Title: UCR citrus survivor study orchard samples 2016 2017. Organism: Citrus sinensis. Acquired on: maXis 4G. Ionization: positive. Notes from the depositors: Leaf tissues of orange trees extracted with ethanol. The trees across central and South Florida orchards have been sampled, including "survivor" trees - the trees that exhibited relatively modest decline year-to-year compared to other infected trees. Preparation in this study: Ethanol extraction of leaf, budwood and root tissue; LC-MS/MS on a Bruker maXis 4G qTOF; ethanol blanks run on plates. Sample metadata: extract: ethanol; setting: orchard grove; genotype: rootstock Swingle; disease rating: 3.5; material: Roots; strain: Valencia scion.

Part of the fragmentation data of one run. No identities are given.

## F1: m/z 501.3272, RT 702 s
90.0599  1
138.8551  2
141.9656  2
143.0720  3
159.9849  2
168.0769  1
180.0842  1
193.0912  2
196.1077  2
201.0550  2
204.0815  1
207.1115  1
209.1051  1
220.1076  8
221.1148  2
234.1315  11
235.1355  8
236.1368  3
237.0184  2
244.2622  2
244.9113  1
250.1098  3
250.1587  100
251.1611  18
293.1081  1
303.1885  1
313.0280  1
319.2298  2
335.1586  2
336.1678  1
362.8245  1
382.9965  1
478.9510  1
479.2293  2
499.3414  1
501.3315  3

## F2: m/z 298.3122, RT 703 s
107.0628  10
108.9877  10
115.9623  10
175.0372  42
181.0875  11
184.8859  12
185.0542  12
213.0540  10
231.1089  12
233.8986  22
235.8876  8
241.0966  13
254.2688  7
255.2509  11
258.8928  8
280.2231  10
296.2169  16
296.2944  10
298.3149  100

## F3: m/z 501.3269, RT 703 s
107.0895  11
140.0659  6
159.1161  7
185.8904  6
203.0020  6
203.0570  7
229.0787  18
250.1301  14
250.1634  100
251.1643  15
269.8165  7
283.9647  12
295.0996  4
296.1539  11
326.1568  6
334.1199  9
337.0913  5
406.7375  7
411.6992  9
413.6767  6
417.2334  6
417.7613  9
424.8158  7
426.2074  8
434.8176  6
436.7429  6
458.8908  4
474.7341  5
475.4038  4
483.4523  4
498.2859  9
498.3977  13
499.2972  6
499.7803  17

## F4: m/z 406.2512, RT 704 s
85.0294  8
97.0286  20
99.0414  9
106.9574  10
127.0376  18
142.9958  7
145.0516  11
159.9897  7
164.0045  7
183.0128  13
215.1388  9
218.0364  7
228.9977  8
232.0435  16
252.0030  9
256.0254  8
256.0493  7
272.2594  12
284.0737  7
319.1444  8
351.1635  8
366.2439  8
383.1010  8
384.2452  17
384.7332  8
385.7362  21
385.9172  10
386.2397  23
386.7216  9
388.0001  10
388.7308  8
394.2360  12
394.7450  100
395.2485  43
395.7434  22
396.2436  10

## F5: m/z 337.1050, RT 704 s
136.1228  12
197.1124  12
236.0726  15
241.9885  10
288.8821  9
291.8708  15
310.0168  10
310.8411  10
317.1367  10
335.2180  14
335.2718  8
337.1048  100

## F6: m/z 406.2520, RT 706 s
81.0683  12
85.0312  15
99.0440  23
109.0199  11
127.0401  29
141.0881  16
145.0482  22
158.0094  15
158.9581  11
181.0544  19
182.0945  15
185.0235  11
186.0674  10
197.0651  16
220.9247  9
223.0956  10
245.0917  9
260.0640  20
278.8931  12
287.0450  10
296.0543  10
297.1152  11
384.2340  14
385.6834  17
385.7396  100
386.2424  59
386.7414  18
387.2327  10
389.4011  10
390.1917  11
393.2484  11
394.7444  36
395.7528  37
396.2415  9
403.1053  12
406.2513  19

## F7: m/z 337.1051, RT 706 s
88.0760  20
131.1268  14
136.1185  15
139.0389  18
164.9274  16
180.8707  12
182.2006  13
182.8926  19
195.1269  17
242.9403  13
268.3052  18
280.0503  10
292.8508  14
308.0985  12
310.8449  10
321.3174  18
326.9040  17
335.1269  29
335.2184  9
337.1041  100

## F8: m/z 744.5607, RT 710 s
95.0834  6
105.0709  6
132.0947  7
133.0018  6
148.9978  13
183.0404  6
198.2198  5
213.8452  6
238.2216  7
244.2258  10
250.1561  6
256.2704  6
266.8561  7
306.3222  20
324.3308  23
325.2140  5
342.3366  8
414.8516  5
423.8634  5
532.5029  19
533.5194  13
550.5220  82
551.5222  35
568.5285  100
569.4799  6
569.5460  17
570.5394  12
578.6250  7
599.5062  13
600.5170  10
619.4684  12
621.4686  7
727.5640  6
741.5336  7
742.7628  7
744.5528  53

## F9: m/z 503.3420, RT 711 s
115.9626  2
165.0758  2
167.0670  2
168.0642  3
168.0792  6
172.9877  3
181.0883  10
182.0869  3
183.1076  2
184.1044  4
186.8940  3
196.1104  20
197.1173  2
223.1374  2
229.0515  2
247.0799  2
252.1121  2
252.1745  100
253.1754  25
255.0941  2
269.2228  2
283.1319  2
296.1246  2
321.1563  2
325.6786  3
340.8698  3
343.1133  3
349.2479  2
352.1900  2
365.2105  2
388.8298  2
433.2594  2
454.6706  3
458.7882  2
480.9391  4
490.6790  3

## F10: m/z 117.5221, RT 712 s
76.9322  100
77.9428  29
92.9485  63
112.9523  47

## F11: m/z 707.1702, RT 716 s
116.0736  6
149.0466  3
157.1251  4
207.0467  3
225.0670  3
248.1399  3
269.1685  4
276.2707  3
287.0216  4
287.0860  3
292.2658  4
294.2821  4
299.0567  7
301.0495  3
308.2578  3
354.1353  4
372.0963  4
373.0691  4
383.1747  4
432.0955  5
447.1176  6
466.8515  4
495.7491  3
506.3209  4
548.2740  4
569.2925  3
600.7762  4
609.5069  3
635.2542  5
644.6965  4
662.2354  4
687.6769  3
704.2004  4
704.2916  5
704.3998  4
707.1697  100

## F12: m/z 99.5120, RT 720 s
88.0019  32
97.0101  85
98.0066  18
99.5117  100
